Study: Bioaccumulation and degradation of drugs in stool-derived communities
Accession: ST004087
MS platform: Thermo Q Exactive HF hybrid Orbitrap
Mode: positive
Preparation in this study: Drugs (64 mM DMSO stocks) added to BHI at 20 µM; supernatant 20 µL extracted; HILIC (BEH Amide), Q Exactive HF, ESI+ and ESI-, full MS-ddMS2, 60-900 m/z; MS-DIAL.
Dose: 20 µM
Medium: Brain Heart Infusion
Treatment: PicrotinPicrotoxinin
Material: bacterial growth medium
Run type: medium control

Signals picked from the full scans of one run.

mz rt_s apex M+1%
74.0605 32 5.0e5 -
335.1965 32 4.1e5 -
356.2544 32 3.2e6 19
169.0972 32 3.0e6 -
285.1440 32 1.9e6 -
231.1165 32 1.6e6 -
120.0809 32 1.3e6 -
275.1389 32 1.3e6 23
243.1703 32 1.1e6 -
171.1128 32 9.3e5 -
310.0485 32 8.7e5 -
343.2231 32 8.4e5 -
312.0641 32 8.0e5 -
390.2387 32 7.1e5 -
475.2587 32 7.1e5 -
116.0820 32 6.2e5 -
265.1548 32 5.9e5 -
324.1916 32 5.9e5 -
273.1446 32 5.4e5 -
303.0096 32 5.2e5 -
410.2283 32 4.9e5 -
185.0921 32 3.7e5 -
222.1124 32 3.6e5 -
127.0503 32 3.5e5 -
152.0343 33 1.9e6 -
169.0608 33 1.7e6 -
452.1828 33 1.6e6 20
230.1389 33 1.5e6 -
227.0113 33 1.5e6 -
342.2388 33 1.3e6 -
267.1339 33 7.0e5 -
126.0915 33 6.9e5 -
321.1811 33 5.0e5 -
305.1860 33 4.9e5 -
360.1803 33 4.8e5 -
213.1234 33 4.6e5 -
344.2277 33 4.3e5 -
289.1575 33 3.9e5 -
285.1236 33 3.3e5 -
167.0816 33 1.9e6 -
301.2123 33 1.7e6 -
112.0759 33 1.6e6 -
258.1456 33 8.2e5 -
198.1126 33 7.1e5 -
379.1864 33 6.7e5 -
275.1600 33 5.9e5 -
300.2015 33 5.2e5 -
128.5138 34 4.1e6 -
117.0059 34 3.3e6 -
196.9566 34 3.3e6 -
319.1863 34 2.5e6 -
194.1289 34 1.1e6 -
199.1442 34 1.1e6 -
232.0639 34 9.9e5 -
241.0270 34 9.6e5 -
269.1860 34 7.2e5 -
256.1753 34 4.6e5 -
194.0813 34 4.1e5 -
135.4993 34 4.6e6 -
126.4943 34 4.0e6 -
252.1231 34 3.8e6 -
147.0074 34 3.6e6 -
217.9772 34 2.9e6 -
175.9827 34 2.7e6 -
158.0635 34 2.4e6 -
324.8764 34 1.6e6 -
176.9507 34 9.8e5 -
365.9030 34 3.1e6 -
97.0400 34 2.0e6 -
212.0918 34 1.7e6 -
134.9563 34 1.6e6 -
184.0969 34 1.2e6 -
206.1288 34 1.1e6 -
180.9418 34 1.0e6 -
178.0896 35 4.2e6 -
62.0190 35 3.3e6 -
223.9684 35 1.7e6 -
65.9938 35 1.6e6 -
274.1837 35 1.3e6 -
278.0146 35 9.9e5 -
254.9646 35 4.0e6 -
402.8902 35 4.0e6 -
145.4891 35 2.4e6 -
221.9731 35 2.3e6 -
297.9631 35 1.3e6 -
145.9858 36 3.3e6 -
453.3070 36 2.3e6 -
283.1055 36 1.7e6 -
65.9940 36 2.7e6 -
63.0070 36 2.1e6 -
294.9934 36 1.9e6 -
161.0267 36 1.9e6 -
64.2393 36 1.2e6 -
165.5012 37 2.8e6 -
83.0166 37 2.2e6 -
255.9629 37 1.9e6 -
153.9930 37 1.1e6 -
257.9624 37 3.0e6 -
96.0480 37 1.4e6 -
273.1807 38 1.9e6 -
274.1836 38 1.3e6 -
124.0758 39 4.3e6 -
154.0863 39 3.9e6 -
162.0773 39 3.6e6 -
146.0600 39 2.9e6 -
62.9904 39 2.9e6 -
157.0701 39 2.7e6 -
115.0503 39 2.5e6 -
81.0309 39 2.1e6 -
292.1035 39 1.3e6 -
81.0143 39 2.5e6 -
160.0968 39 2.1e6 -
168.1017 39 1.9e6 -
157.0008 39 1.4e6 -
186.0758 39 2.0e6 -
134.7742 39 6.8e5 -
204.1230 40 1.9e6 -
118.4536 40 1.0e6 -
305.1704 40 3.7e6 -
339.1374 40 2.4e6 -
259.1652 40 1.5e6 -
221.9678 40 1.2e6 -
81.0046 40 1.2e6 -
186.1124 40 9.1e5 -
138.0914 40 3.6e6 -
225.1233 40 1.6e6 -
104.0709 40 1.4e6 -
336.1665 40 1.1e6 -
218.1387 41 4.6e6 -
108.0446 41 1.3e6 -
421.2445 41 1.2e6 -
301.1183 41 1.1e6 -
402.0745 41 6.8e5 -
97.0400 41 6.6e5 -
149.0710 42 3.8e6 -
217.9772 42 2.4e6 -
188.0917 42 1.3e6 -
293.1135 42 5.9e5 -
75.1002 42 5.1e5 -
128.5139 42 2.5e6 -
172.0968 42 1.2e6 -
204.0867 42 9.0e5 -
292.0297 42 7.5e5 -
108.0007 42 7.1e5 -
180.9417 42 7.0e5 -
184.1161 42 6.4e5 -
81.0309 42 5.9e5 -
224.1394 42 5.5e5 -
117.0059 43 2.4e6 -
135.0553 43 8.7e5 -
233.0954 43 7.5e5 -
299.0327 43 7.1e5 -
328.2230 43 6.6e5 -
287.2078 43 5.6e5 -
201.9759 43 5.5e5 -
148.0605 43 3.8e5 -
227.1390 43 4.2e6 -
207.1856 43 2.3e6 -
199.9753 43 1.4e6 -
198.1126 43 8.3e5 -
239.1390 43 7.4e5 -
278.0143 43 6.0e5 -
142.0864 43 4.8e5 -
168.0631 43 2.8e6 -
128.0707 43 2.5e6 -
229.1546 43 1.9e6 -
208.0969 43 1.2e6 -
236.0951 43 9.2e5 -
296.0329 43 7.1e5 -
368.9026 43 5.2e5 -
147.0917 43 5.1e5 -
241.0269 43 3.9e5 -
106.0502 43 3.8e5 -
103.9560 43 3.3e5 -
370.2337 44 1.3e6 -
263.9987 44 1.1e6 -
211.1442 44 5.0e5 -
191.1390 44 3.8e5 -
372.9413 44 3.4e5 -
173.1285 44 4.4e6 -
122.0966 44 3.7e6 11
309.1556 44 1.1e6 -
213.1023 44 1.0e6 -
331.9151 44 1.0e6 -
301.0482 44 9.3e5 -
296.0692 44 8.8e5 -
301.1759 44 8.3e5 -
202.1227 44 7.7e5 -
237.1232 44 7.7e5 -
163.0866 44 7.5e5 -
284.1969 44 6.7e5 -
235.1807 44 6.4e5 -
227.0113 44 5.5e5 -
143.9592 44 3.8e5 -
172.1332 44 3.7e5 -
298.1761 44 3.7e5 -
113.0711 44 3.6e5 -
330.9162 44 3.2e5 -
184.9856 44 3.8e6 -
241.1698 44 1.7e6 17
201.1234 44 1.5e6 -
186.9810 44 1.4e6 -
511.2555 44 1.2e6 38
177.1023 44 5.7e5 -
291.1344 44 5.4e5 -
194.0812 44 5.4e5 -
109.0226 44 5.0e5 -
282.1449 44 3.7e5 -
358.2336 44 3.6e5 -
222.9718 44 3.6e5 -
680.4801 44 3.4e5 -
201.0693 44 3.4e5 -
131.0817 44 3.3e5 -
156.0655 45 3.2e6 11
174.0761 45 2.0e6 -
342.0748 45 1.1e6 -
196.0581 45 7.2e5 -
140.9958 45 6.8e5 -
132.0657 45 5.2e5 -
176.1183 45 4.7e5 -
305.8994 45 4.4e5 -
387.2029 45 4.0e5 -
266.1500 45 3.8e5 -
441.9994 45 3.4e5 -
331.1380 45 3.2e5 -
139.9879 45 1.3e6 -
211.1265 45 8.0e5 -
111.0205 45 7.9e5 -
288.1342 45 7.4e5 -
212.0918 45 5.7e5 -
112.0182 45 4.2e5 -
225.1425 45 4.0e5 -
529.2657 45 3.8e5 -
99.0638 45 3.5e5 -
267.0427 45 3.3e5 -
98.5124 46 3.3e6 -
325.2274 46 2.4e6 21
159.1129 46 1.2e6 -
247.1076 46 8.1e5 -
296.1353 46 7.5e5 -
439.1321 46 5.6e5 -
110.5219 46 4.6e5 -
480.1586 46 3.3e5 -
291.1550 46 1.2e6 -
89.5071 46 7.1e5 -
70.0656 46 6.3e5 -
345.0791 46 4.8e5 -
169.0761 47 3.9e6 -
227.1543 47 3.7e6 18
158.0813 47 1.8e6 -
223.9884 47 7.8e5 -
141.0740 47 7.3e5 -
252.1231 47 7.1e5 -
184.0970 47 6.1e5 -
202.1075 47 4.7e5 -
455.2867 47 3.6e5 -
205.1700 47 3.9e6 20
159.9692 47 2.1e6 -
113.9639 47 1.8e6 -
200.9958 47 1.1e6 -
317.0302 47 9.8e5 -
180.1019 47 9.0e5 -
359.2655 47 7.9e5 -
235.1078 47 7.5e5 -
358.0568 47 7.1e5 -
269.1135 47 6.2e5 -
335.0324 47 4.5e5 -
227.9955 47 3.8e5 -
376.0591 47 3.5e5 -
319.1401 47 3.4e5 -
176.0918 47 2.2e6 9
224.0117 47 8.7e5 -
130.1591 47 6.7e5 -
246.1337 47 4.8e5 -
283.1653 47 4.4e5 -
473.1164 47 3.6e5 -
339.1553 47 3.2e5 -
88.1125 48 3.9e6 -
138.9954 48 2.8e6 -
130.0864 48 2.0e6 -
257.1497 48 1.9e6 12
180.9898 48 1.8e6 -
328.9154 48 1.6e6 -
321.0695 48 1.5e6 14
97.9691 48 1.3e6 -
287.8888 48 9.1e5 -
255.1339 48 8.8e5 -
261.1446 48 8.0e5 -
238.1074 48 7.9e5 -
234.1338 48 7.9e5 -
425.9730 48 7.2e5 23
194.1038 48 6.7e5 -
396.2129 48 5.4e5 -
95.0607 48 4.8e5 -
123.0967 48 4.3e5 -
280.1812 48 4.2e5 -
226.0121 48 3.9e5 -
307.9785 48 3.8e5 -
112.0760 48 3.4e5 -
270.1813 48 3.3e5 -
110.0652 48 2.2e6 8
197.0922 48 1.6e6 -
168.1132 48 1.6e6 -
437.1169 48 1.4e6 20
280.0431 48 1.2e6 -
423.1036 48 1.0e6 24
441.2710 48 9.5e5 24
336.1896 48 8.8e5 24
493.2657 48 8.7e5 28
181.9883 48 7.4e5 -
327.1553 48 6.5e5 -
236.0531 48 5.2e5 -
241.1184 48 3.7e5 -
129.0660 49 8.3e5 -
210.1126 49 6.8e5 -
214.1070 49 3.4e5 -
60.0450 49 2.8e6 -
271.1653 49 1.4e6 15
192.0690 49 1.1e6 -
249.0057 49 4.8e5 -
464.1283 49 3.9e5 -
252.1343 49 3.7e5 -
387.0885 49 3.3e5 -
344.2181 50 2.5e6 20
245.1497 50 1.6e6 15
266.1653 50 1.2e6 20
277.1395 50 1.2e6 -
113.0348 50 9.2e5 -
294.0536 50 7.4e5 -
143.0816 50 7.2e5 -
267.1327 50 4.9e5 -
366.2002 50 4.0e5 -
268.1293 50 4.0e5 -
285.1445 50 3.7e5 -
132.0657 50 3.4e5 -
360.0187 50 3.2e5 -
270.0174 50 3.2e5 -
299.0326 50 1.8e6 12
192.0767 50 5.8e5 -
153.1023 50 5.1e5 -
179.0791 50 4.3e5 -
169.9773 50 3.8e5 -
439.9840 50 3.7e5 -
340.0592 51 1.1e6 -
187.1078 51 6.2e5 -
152.0707 51 1.1e6 -
480.1547 51 9.9e5 -
197.1109 51 2.4e6 -
285.0168 51 1.6e6 -
115.0868 51 1.6e6 -
172.0968 51 1.3e6 -
280.0375 51 7.9e5 -
128.1071 51 3.7e5 -
118.0653 52 1.7e6 -
477.2434 52 1.6e6 21
116.1436 52 1.5e6 -
466.1400 52 1.3e6 21
398.0217 52 1.3e6 18
326.0434 52 1.3e6 17
509.1810 52 1.1e6 26
266.0902 52 1.1e6 -
255.1706 52 5.5e5 -
252.0842 52 4.4e5 -
305.1131 52 4.1e5 -
239.1026 52 3.9e5 -
288.1918 52 3.8e5 -
171.0764 52 3.4e5 -
99.0556 52 3.2e6 -
323.0801 52 2.0e6 13
252.1495 52 1.7e6 16
268.1656 52 1.4e6 15
455.2614 52 8.6e5 -
141.1023 52 8.1e5 -
209.1285 52 7.3e5 -
74.5247 52 6.7e5 -
284.1006 52 5.8e5 -
369.0858 52 5.7e5 -
337.1396 52 5.0e5 -
279.1334 52 5.0e5 -
467.2867 52 4.0e5 -
136.0618 53 4.2e6 7
328.0591 53 1.3e6 18
245.0957 53 1.2e6 -
74.5233 53 9.4e5 -
105.0701 53 8.1e5 -
214.1266 53 6.7e5 -
481.1383 53 6.4e5 -
324.0933 53 3.4e5 -
170.0812 53 1.7e6 -
524.1804 53 1.1e6 21
233.1033 53 7.9e5 -
127.0503 53 6.6e5 -
113.1075 53 5.6e5 -
594.1423 53 4.4e5 -
183.0951 54 2.8e6 -
257.1649 54 1.5e6 16
470.2613 54 1.4e6 28
177.1386 54 9.1e5 -
491.2589 54 5.6e5 -
539.2394 54 5.0e5 -
